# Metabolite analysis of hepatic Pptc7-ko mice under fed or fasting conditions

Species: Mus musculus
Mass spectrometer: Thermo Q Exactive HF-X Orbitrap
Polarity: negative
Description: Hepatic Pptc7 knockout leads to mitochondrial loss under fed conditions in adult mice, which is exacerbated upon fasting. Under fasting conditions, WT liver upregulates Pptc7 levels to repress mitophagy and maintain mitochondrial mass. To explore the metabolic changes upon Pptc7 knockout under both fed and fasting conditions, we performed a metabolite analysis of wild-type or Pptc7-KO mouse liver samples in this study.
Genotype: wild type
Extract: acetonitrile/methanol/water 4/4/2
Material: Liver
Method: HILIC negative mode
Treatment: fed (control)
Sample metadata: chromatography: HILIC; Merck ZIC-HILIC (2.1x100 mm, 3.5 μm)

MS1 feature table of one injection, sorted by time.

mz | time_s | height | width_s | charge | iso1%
76.9690 | 692 | 8.0e5 | 6 | - | -
88.9869 | 693 | 9.3e5 | 2 | - | -
256.9185 | 693 | 6.9e5 | 26 | - | -
275.0884 | 693 | 6.7e5 | 3 | - | -
522.9649 | 693 | 6.2e5 | 3 | - | -
400.0213 | 694 | 2.5e6 | 3 | - | -
518.0051 | 694 | 2.3e6 | 4 | 1 | 25
444.9873 | 694 | 2.2e6 | 3 | - | -
261.0725 | 694 | 1.3e6 | 3 | - | -
326.9608 | 694 | 1.3e6 | 2 | - | -
330.9887 | 694 | 1.1e6 | 2 | - | -
477.9987 | 694 | 8.3e5 | 4 | - | -
252.4905 | 694 | 5.9e5 | 7 | - | -
322.9293 | 694 | 3.9e6 | 2 | - | -
226.9414 | 694 | 3.8e6 | 3 | - | -
156.9354 | 694 | 3.8e6 | 9 | - | -
154.9743 | 694 | 3.6e6 | 3 | - | -
384.0324 | 694 | 2.2e6 | 4 | - | -
232.9519 | 694 | 2.1e6 | 2 | - | -
546.0751 | 694 | 1.7e6 | 4 | 1 | 14
148.9636 | 694 | 1.6e6 | 3 | - | -
314.8879 | 694 | 1.5e6 | 3 | - | -
319.0432 | 694 | 1.3e6 | 4 | - | -
210.0280 | 694 | 9.0e5 | 4 | - | -
446.9763 | 694 | 8.8e5 | 2 | - | -
236.9874 | 694 | 8.3e5 | 2 | - | -
461.9754 | 694 | 7.6e5 | 2 | - | -
400.9065 | 694 | 7.1e5 | 3 | - | -
519.9940 | 695 | 1.5e6 | 3 | - | -
460.0276 | 695 | 1.3e6 | 3 | - | -
579.9609 | 695 | 1.2e6 | 3 | - | -
261.0379 | 695 | 1.2e6 | 4 | - | -
482.0091 | 695 | 8.2e5 | 3 | - | -
387.0099 | 695 | 6.5e5 | 2 | - | -
324.9180 | 696 | 9.4e5 | 2 | - | -
402.9944 | 696 | 7.4e5 | 7 | - | -
384.8854 | 696 | 7.0e5 | 2 | - | -
420.0214 | 696 | 6.8e5 | 3 | - | -
334.8801 | 696 | 1.7e6 | 3 | - | -
273.0015 | 696 | 1.5e6 | 4 | - | -
292.9231 | 696 | 1.3e6 | 3 | - | -
272.9237 | 696 | 1.1e6 | 8 | - | -
174.9879 | 696 | 1.1e6 | 10 | - | -
470.8338 | 696 | 1.0e6 | 5 | 1 | 33
198.9172 | 696 | 9.0e5 | 4 | - | -
763.1908 | 696 | 5.9e5 | 4 | - | -
236.9023 | 697 | 5.0e6 | 7 | - | -
296.8690 | 697 | 4.3e6 | 7 | - | -
315.8788 | 697 | 2.1e6 | 6 | 1 | 16
512.7903 | 697 | 1.7e6 | 5 | 1 | 26
394.8447 | 697 | 1.5e6 | 3 | - | -
452.8235 | 697 | 1.5e6 | 5 | 1 | 23
255.9124 | 697 | 1.2e6 | 6 | - | -
410.8660 | 697 | 8.5e5 | 4 | - | -
276.8949 | 697 | 7.9e5 | 5 | - | -
454.8119 | 697 | 7.8e5 | 3 | - | -
373.1014 | 697 | 7.4e5 | 3 | - | -
158.9245 | 697 | 7.1e5 | 4 | - | -
336.8869 | 697 | 7.1e5 | 3 | - | -
80.9622 | 697 | 7.0e5 | 9 | - | -
530.8012 | 697 | 6.9e5 | 5 | - | -
590.7679 | 697 | 6.4e5 | 3 | 1 | 30
243.0982 | 697 | 6.4e5 | 5 | - | -
297.1064 | 697 | 5.9e5 | 5 | - | -
257.1139 | 697 | 1.3e6 | 5 | - | -
336.0157 | 697 | 1.1e6 | 3 | - | -
373.8566 | 697 | 8.8e5 | 10 | - | -
514.7793 | 697 | 8.6e5 | 4 | - | -
392.8563 | 698 | 4.0e6 | 6 | 1 | 16
332.8892 | 698 | 1.4e6 | 5 | - | -
494.7800 | 698 | 7.0e5 | 5 | 1 | 36
236.9101 | 698 | 3.9e6 | 10 | - | -
352.8491 | 698 | 2.0e6 | 8 | 1 | 21
316.8756 | 698 | 1.6e6 | 6 | - | -
152.0014 | 698 | 1.2e6 | 8 | - | -
452.0494 | 698 | 1.1e6 | 5 | - | -
236.9174 | 698 | 1.1e6 | 10 | - | -
356.9993 | 698 | 8.7e5 | 6 | - | -
256.9098 | 698 | 7.7e5 | 6 | - | -
287.0994 | 698 | 7.2e5 | 6 | - | -
579.0266 | 698 | 7.0e5 | 6 | - | -
416.9657 | 698 | 6.6e5 | 5 | - | -
252.6635 | 698 | 5.8e5 | 10 | - | -
359.7562 | 698 | 5.8e5 | 7 | - | -
474.0310 | 698 | 5.8e5 | 5 | - | -
165.0396 | 699 | 2.6e6 | 10 | - | -
166.0171 | 699 | 1.2e6 | 9 | - | -
436.0752 | 699 | 9.7e5 | 5 | - | -
300.9783 | 699 | 8.8e5 | 7 | - | -
361.7570 | 699 | 7.7e5 | 5 | - | -
98.9548 | 699 | 6.3e5 | 7 | - | -
328.9497 | 699 | 6.0e5 | 8 | - | -
209.0297 | 700 | 1.8e6 | 10 | - | -
398.1194 | 700 | 1.5e6 | 4 | - | -
152.9949 | 700 | 1.2e6 | 5 | - | -
229.0825 | 700 | 1.2e6 | 3 | - | -
611.1746 | 700 | 1.1e6 | 3 | - | -
176.9428 | 700 | 5.4e6 | 10 | - | -
319.0908 | 700 | 4.4e6 | 5 | - | -
184.9849 | 700 | 4.0e6 | 9 | - | -
510.0267 | 700 | 3.6e6 | 5 | 1 | 15
87.0077 | 700 | 2.1e6 | 11 | - | -
299.1010 | 700 | 1.8e6 | 4 | - | -
262.9626 | 700 | 1.0e6 | 5 | - | -
573.2196 | 700 | 9.7e5 | 3 | - | -
168.0423 | 700 | 9.4e5 | 4 | - | -
197.8944 | 700 | 9.2e5 | 9 | 1 | 18
302.1007 | 700 | 9.0e5 | 4 | - | -
430.0602 | 700 | 8.7e5 | 5 | - | -
205.0347 | 700 | 6.4e5 | 12 | - | -
114.9352 | 700 | 6.3e5 | 13 | - | -
254.9207 | 701 | 5.3e6 | 10 | - | -
195.0503 | 701 | 5.2e6 | 6 | 1 | 9
111.0077 | 701 | 4.4e6 | 11 | 1 | 6
248.9834 | 701 | 3.1e6 | 5 | - | -
134.0166 | 701 | 2.5e6 | 9 | - | -
173.0083 | 701 | 2.0e6 | 6 | - | -
147.0290 | 701 | 2.0e6 | 7 | - | -
135.0289 | 701 | 1.5e6 | 10 | - | -
129.0183 | 701 | 1.5e6 | 6 | - | -
236.9874 | 701 | 1.1e6 | 5 | - | -
275.8719 | 701 | 1.1e6 | 6 | - | -
292.0721 | 701 | 9.9e5 | 5 | - | -
294.9931 | 701 | 9.7e5 | 4 | - | -
212.9620 | 701 | 9.6e5 | 5 | - | -
132.0292 | 701 | 8.1e5 | 5 | - | -
490.0269 | 701 | 7.0e5 | 5 | - | -
588.0047 | 701 | 6.6e5 | 5 | - | -
88.9870 | 701 | 5.4e6 | 5 | - | -
294.8801 | 701 | 5.3e6 | 11 | - | -
313.8902 | 701 | 4.2e6 | 10 | - | -
115.0026 | 701 | 3.8e6 | 8 | 1 | 5
426.8890 | 701 | 3.7e6 | 11 | 1 | 22
195.9051 | 701 | 3.5e6 | 7 | 1 | 8
270.9346 | 701 | 2.4e6 | 12 | - | -
326.9607 | 701 | 1.2e6 | 5 | - | -
192.9106 | 701 | 1.2e6 | 7 | - | -
188.9619 | 701 | 1.1e6 | 6 | - | -
196.9026 | 701 | 9.8e5 | 7 | - | -
295.8795 | 701 | 9.1e5 | 10 | - | -
652.1034 | 701 | 8.5e5 | 5 | - | -
338.8867 | 701 | 7.8e5 | 9 | - | -
266.9396 | 701 | 7.2e5 | 5 | - | -
356.8979 | 701 | 6.0e5 | 9 | - | -
372.8571 | 702 | 4.4e6 | 11 | - | -
116.9275 | 702 | 2.9e6 | 6 | - | -
314.8879 | 702 | 2.0e6 | 5 | - | -
272.8831 | 703 | 3.4e6 | 5 | - | -
486.8560 | 703 | 2.1e6 | 4 | 1 | 30
504.8667 | 703 | 1.6e6 | 4 | 1 | 24
468.8453 | 703 | 1.3e6 | 4 | 1 | 22
203.0666 | 703 | 1.1e6 | 4 | - | -
432.8238 | 703 | 9.0e5 | 4 | 1 | 34
450.8350 | 703 | 9.0e5 | 5 | 1 | 23
130.9563 | 703 | 8.2e5 | 6 | - | -
334.8725 | 703 | 6.9e5 | 5 | - | -
350.8601 | 703 | 6.7e5 | 4 | - | -
564.8337 | 703 | 6.6e5 | 4 | - | -
140.9075 | 703 | 6.4e5 | 16 | - | -
336.9996 | 704 | 4.1e6 | 8 | 1 | 8
210.9310 | 704 | 2.5e6 | 4 | - | -
336.8983 | 704 | 2.1e6 | 6 | 1 | 22
311.9013 | 704 | 2.0e6 | 6 | - | -
414.9769 | 704 | 1.9e6 | 4 | 1 | 14
293.8907 | 704 | 1.6e6 | 7 | - | -
91.0291 | 704 | 1.1e6 | 14 | - | -
230.5293 | 704 | 8.7e5 | 5 | - | -
209.9336 | 704 | 7.1e5 | 4 | - | -
508.8124 | 704 | 7.1e5 | 5 | 1 | 34
442.0168 | 704 | 6.5e5 | 5 | - | -
223.0195 | 704 | 6.1e5 | 22 | - | -
412.8245 | 704 | 5.8e5 | 5 | - | -
286.9117 | 704 | 1.9e6 | 4 | - | -
136.9902 | 704 | 1.6e6 | 6 | - | -
236.9526 | 704 | 1.4e6 | 4 | 1 | 20
430.8353 | 704 | 1.3e6 | 5 | 1 | 38
294.8881 | 704 | 9.8e5 | 6 | - | -
665.2146 | 704 | 9.8e5 | 5 | 1 | 32
237.9500 | 704 | 9.7e5 | 4 | - | -
288.9088 | 704 | 6.7e5 | 4 | - | -
199.0007 | 704 | 5.8e5 | 5 | - | -
391.9080 | 705 | 2.5e6 | 3 | 1 | 24
314.9297 | 705 | 1.5e6 | 5 | - | -
315.9268 | 705 | 9.2e5 | 4 | - | -
295.9200 | 705 | 6.3e5 | 2 | - | -
469.8851 | 705 | 6.2e5 | 4 | - | -
200.0557 | 705 | 1.6e6 | 4 | 1 | 16
356.9991 | 705 | 1.2e6 | 5 | - | -
728.2103 | 705 | 1.2e6 | 2 | 1 | 26
372.8665 | 705 | 6.2e5 | 5 | - | -
554.1226 | 705 | 5.9e5 | 4 | - | -
234.9210 | 706 | 2.7e6 | 7 | - | -
312.8989 | 706 | 8.0e5 | 5 | - | -
232.9025 | 706 | 5.8e5 | 6 | - | -
174.9534 | 707 | 4.9e6 | 9 | - | -
96.9749 | 707 | 9.5e5 | 6 | - | -
428.0261 | 707 | 2.9e6 | 4 | 1 | 15
547.1210 | 707 | 1.5e6 | 4 | 1 | 17
174.9608 | 707 | 9.4e5 | 6 | - | -
487.0997 | 708 | 1.9e6 | 4 | 1 | 18
333.0283 | 708 | 3.5e6 | 4 | 2 | 24
585.0771 | 708 | 1.0e6 | 4 | 1 | 16
112.9845 | 708 | 6.5e5 | 46 | - | -
334.0259 | 709 | 1.8e6 | 4 | 2 | 26
667.0640 | 709 | 1.7e6 | 5 | 1 | 30
705.0200 | 709 | 7.8e5 | 4 | 1 | 47
306.0663 | 709 | 4.7e6 | 3 | 2 | 19
316.0593 | 709 | 3.4e6 | 3 | 2 | 27
325.0445 | 709 | 2.9e6 | 3 | 2 | 26
101.0233 | 709 | 2.5e6 | 2 | 1 | 7
633.1264 | 709 | 1.0e6 | 4 | 1 | 34
272.0885 | 709 | 8.4e5 | 3 | - | -
671.0833 | 709 | 7.3e5 | 3 | 1 | 27
411.0293 | 709 | 6.3e5 | 3 | - | -
687.0562 | 710 | 4.0e6 | 3 | 1 | 26
335.0374 | 710 | 3.4e6 | 3 | 2 | 30
342.0165 | 710 | 7.2e5 | 3 | - | -
709.0393 | 710 | 7.0e5 | 3 | - | -
336.0356 | 710 | 5.9e5 | 2 | - | -
162.9389 | 711 | 4.8e6 | 7 | - | -
344.0222 | 711 | 2.9e6 | 3 | 2 | 25
725.0122 | 711 | 2.5e6 | 4 | 1 | 31
85.0033 | 711 | 7.2e5 | 32 | - | -
116.0244 | 711 | 1.5e6 | 76 | - | -
428.8774 | 712 | 7.7e5 | 14 | - | -
330.8793 | 712 | 1.8e6 | 10 | - | -
368.9114 | 712 | 1.7e6 | 13 | 1 | 14
292.9236 | 712 | 1.1e6 | 13 | - | -
156.8865 | 712 | 1.0e6 | 4 | - | -
390.9007 | 712 | 7.9e5 | 9 | - | -
101.0233 | 714 | 2.7e6 | 14 | - | -
157.1157 | 714 | 4.8e6 | 10 | 1 | 6
252.0387 | 714 | 7.1e5 | 8 | - | -
157.4725 | 715 | 1.2e6 | 7 | - | -
132.9454 | 715 | 1.1e6 | 11 | - | -
187.0008 | 715 | 8.6e5 | 9 | - | -
157.5757 | 715 | 6.0e5 | 11 | - | -
156.5084 | 715 | 1.4e6 | 3 | - | -
157.4744 | 715 | 1.4e6 | 6 | - | -
453.8959 | 715 | 8.2e5 | 7 | 1 | 24
648.8754 | 716 | 2.2e6 | 5 | 1 | 13
466.8885 | 716 | 1.7e6 | 12 | - | -
408.9110 | 716 | 1.5e6 | 9 | 1 | 9
744.8529 | 716 | 1.4e6 | 5 | 1 | 20
406.8675 | 716 | 1.4e6 | 11 | - | -
428.8561 | 716 | 1.4e6 | 9 | - | -
506.8878 | 716 | 1.1e6 | 9 | 1 | 12
356.9397 | 716 | 9.5e5 | 6 | - | -
338.9289 | 716 | 9.1e5 | 7 | - | -
454.9173 | 716 | 8.7e5 | 7 | - | -
647.8795 | 716 | 8.2e5 | 6 | - | -
504.8445 | 716 | 8.1e5 | 10 | - | -
355.9189 | 716 | 7.6e5 | 7 | - | -
602.8216 | 716 | 7.3e5 | 9 | - | -
552.8959 | 716 | 6.7e5 | 6 | - | -
588.8337 | 716 | 6.4e5 | 5 | - | -
526.8329 | 716 | 6.3e5 | 9 | - | -
436.9060 | 716 | 6.2e5 | 7 | - | -
353.2094 | 716 | 6.0e5 | 10 | - | -
210.9132 | 716 | 5.9e5 | 9 | - | -
88.0393 | 717 | 2.1e6 | 3 | - | -
646.8758 | 718 | 4.7e6 | 6 | - | -
532.9247 | 718 | 3.9e6 | 8 | - | -
630.9016 | 718 | 1.6e6 | 8 | 1 | 19
310.9341 | 718 | 1.4e6 | 9 | - | -
564.8657 | 718 | 1.1e6 | 11 | - | -
746.8512 | 718 | 8.1e5 | 6 | - | -
308.8905 | 718 | 7.7e5 | 11 | - | -
686.8108 | 718 | 7.6e5 | 6 | - | -
139.9746 | 718 | 2.6e6 | 12 | - | -
144.9726 | 718 | 5.8e5 | 10 | - | -
534.9229 | 719 | 1.1e6 | 9 | 1 | 20
127.0002 | 719 | 1.5e6 | 3 | - | -
330.9558 | 721 | 7.4e5 | 17 | - | -
314.9054 | 721 | 8.0e5 | 5 | - | -
392.9369 | 721 | 7.3e5 | 6 | - | -
140.9841 | 722 | 2.4e6 | 9 | - | -
162.9390 | 722 | 2.3e6 | 6 | - | -
516.9505 | 722 | 2.0e6 | 8 | - | -
88.0393 | 722 | 1.9e6 | 21 | - | -
614.9274 | 722 | 8.4e5 | 7 | - | -
78.9579 | 723 | 2.6e6 | 9 | - | -
91.0291 | 723 | 9.4e5 | 7 | - | -
390.8932 | 723 | 6.8e5 | 6 | - | -
154.8758 | 724 | 1.0e6 | 10 | - | -
155.1244 | 724 | 6.5e5 | 7 | - | -
141.1231 | 724 | 4.2e6 | 6 | 1 | 6
500.9768 | 724 | 3.3e6 | 8 | 1 | 15
598.9538 | 724 | 9.3e5 | 6 | 1 | 15
376.9630 | 724 | 7.5e5 | 6 | - | -
298.9313 | 725 | 9.9e5 | 8 | - | -
91.0290 | 726 | 9.8e5 | 4 | - | -
374.9193 | 726 | 9.2e5 | 13 | - | -
141.0465 | 727 | 5.0e6 | 10 | - | -
141.1263 | 727 | 3.7e6 | 4 | - | -
178.9718 | 727 | 3.3e6 | 16 | - | -
582.9799 | 727 | 2.3e6 | 6 | 1 | 15
278.9861 | 727 | 8.5e5 | 12 | - | -
380.9345 | 727 | 6.3e5 | 10 | - | -
254.9607 | 728 | 4.6e6 | 95 | - | -
260.9754 | 728 | 1.1e6 | 10 | - | -
664.9830 | 728 | 9.5e5 | 7 | 1 | 32
456.9227 | 728 | 7.6e5 | 11 | - | -
176.9828 | 728 | 7.0e5 | 16 | - | -
99.0053 | 729 | 2.3e6 | 14 | - | -
225.9940 | 729 | 1.9e6 | 6 | - | -
282.9574 | 729 | 1.5e6 | 8 | - | -
140.6061 | 729 | 1.4e6 | 8 | - | -
141.4273 | 729 | 1.3e6 | 8 | - | -
116.9714 | 729 | 1.2e6 | 13 | - | -
171.0266 | 729 | 1.1e6 | 10 | - | -
410.9868 | 729 | 1.1e6 | 6 | - | -
455.0134 | 729 | 7.9e5 | 5 | - | -
567.0061 | 729 | 5.0e6 | 6 | 1 | 17
345.0152 | 729 | 3.2e6 | 7 | 1 | 8
649.0093 | 729 | 2.7e6 | 6 | 1 | 16
390.0005 | 729 | 2.4e6 | 5 | - | -
181.0085 | 729 | 2.3e6 | 10 | - | -
715.0389 | 729 | 2.2e6 | 3 | 1 | 18
358.9454 | 729 | 1.9e6 | 8 | 1 | 15
307.9972 | 729 | 1.8e6 | 5 | - | -
373.0103 | 729 | 1.7e6 | 5 | - | -
291.0072 | 729 | 1.5e6 | 7 | - | -
360.9890 | 729 | 1.3e6 | 10 | - | -
440.9487 | 729 | 1.3e6 | 7 | 1 | 19
364.9602 | 729 | 1.2e6 | 7 | - | -
442.9923 | 729 | 1.1e6 | 7 | - | -
122.0213 | 729 | 1.1e6 | 13 | - | -
731.0122 | 729 | 1.1e6 | 5 | - | -
472.0035 | 729 | 9.3e5 | 4 | - | -
127.9955 | 729 | 8.4e5 | 10 | - | -
590.9672 | 729 | 5.9e5 | 7 | - | -
140.5173 | 729 | 5.9e5 | 8 | - | -
263.0122 | 730 | 2.2e6 | 9 | - | -
276.9425 | 730 | 1.5e6 | 11 | - | -
209.0037 | 730 | 1.2e6 | 8 | - | -
492.9903 | 730 | 1.0e6 | 5 | - | -
509.0211 | 730 | 9.4e5 | 6 | - | -
574.9932 | 730 | 8.5e5 | 5 | - | -
141.5147 | 730 | 7.9e5 | 10 | - | -
337.2359 | 730 | 6.4e5 | 10 | - | -
522.9521 | 730 | 7.5e5 | 5 | - | -
427.0179 | 731 | 1.8e6 | 7 | 1 | 10
194.9392 | 731 | 8.2e5 | 14 | - | -
141.1025 | 731 | 1.4e6 | 6 | - | -
336.9629 | 731 | 8.6e5 | 4 | 1 | 23
91.0291 | 731 | 8.3e5 | 7 | - | -
141.1228 | 732 | 4.6e6 | 3 | - | -
222.8039 | 732 | 6.7e5 | 5 | - | -
156.8626 | 733 | 8.9e5 | 3 | - | -
162.9390 | 736 | 1.5e6 | 14 | - | -
156.8625 | 737 | 7.4e5 | 11 | - | -
148.9692 | 737 | 6.9e5 | 61 | - | -
141.1229 | 738 | 2.4e6 | 9 | - | -
146.8496 | 738 | 7.1e5 | 25 | - | -
387.1171 | 741 | 8.6e5 | 4 | 1 | 15
78.9580 | 742 | 2.2e6 | 14 | - | -
136.9902 | 743 | 1.7e6 | 16 | - | -
88.0393 | 743 | 1.6e6 | 3 | - | -
204.9356 | 743 | 7.5e5 | 13 | - | -
154.8759 | 744 | 1.2e6 | 27 | - | -
116.0244 | 744 | 1.1e6 | 11 | 1 | 10
101.0233 | 745 | 2.6e6 | 32 | - | -
120.0373 | 745 | 1.2e6 | 143 | - | -
330.9015 | 745 | 8.8e5 | 90 | - | -
202.9383 | 745 | 1.9e6 | 12 | - | -
76.9689 | 745 | 6.2e5 | 5 | - | -
221.0597 | 746 | 1.3e6 | 6 | 1 | 8
270.9346 | 746 | 7.0e5 | 28 | - | -
88.0393 | 746 | 1.6e6 | 2 | - | -
136.9902 | 748 | 1.4e6 | 2 | - | -
133.0133 | 748 | 1.2e6 | 13 | - | -
253.0861 | 749 | 7.4e5 | 5 | - | -
88.0393 | 750 | 1.7e6 | 4 | - | -
140.9075 | 751 | 1.6e6 | 7 | - | -
91.0291 | 751 | 1.2e6 | 33 | - | -
155.1240 | 752 | 7.6e5 | 9 | - | -
173.1023 | 752 | 7.2e5 | 21 | 1 | 10
99.0061 | 755 | 6.3e5 | 5 | - | -
133.0132 | 756 | 1.6e6 | 21 | - | -
174.9466 | 757 | 2.1e6 | 126 | - | -
140.9076 | 757 | 1.4e6 | 6 | - | -
101.0233 | 758 | 2.6e6 | 13 | - | -
88.0393 | 759 | 1.8e6 | 15 | - | -
96.9750 | 762 | 1.3e6 | 132 | - | -
127.0002 | 763 | 1.3e6 | 42 | - | -
84.9501 | 765 | 9.1e5 | 33 | - | -
120.0373 | 766 | 1.1e6 | 12 | - | -
140.9853 | 767 | 1.2e6 | 7 | - | -
124.0006 | 767 | 1.3e6 | 6 | - | -
172.8099 | 768 | 1.1e6 | 6 | - | -
141.1228 | 768 | 8.5e5 | 4 | - | -
173.1023 | 768 | 7.3e5 | 4 | - | -
88.0393 | 770 | 1.5e6 | 25 | - | -
140.9075 | 771 | 1.9e6 | 2 | - | -
154.8758 | 771 | 1.8e6 | 2 | - | -
172.8098 | 771 | 1.8e6 | 2 | - | -
141.1262 | 771 | 8.6e5 | 3 | - | -
232.6942 | 771 | 8.5e5 | 2 | - | -
141.1226 | 771 | 8.1e5 | 2 | - | -
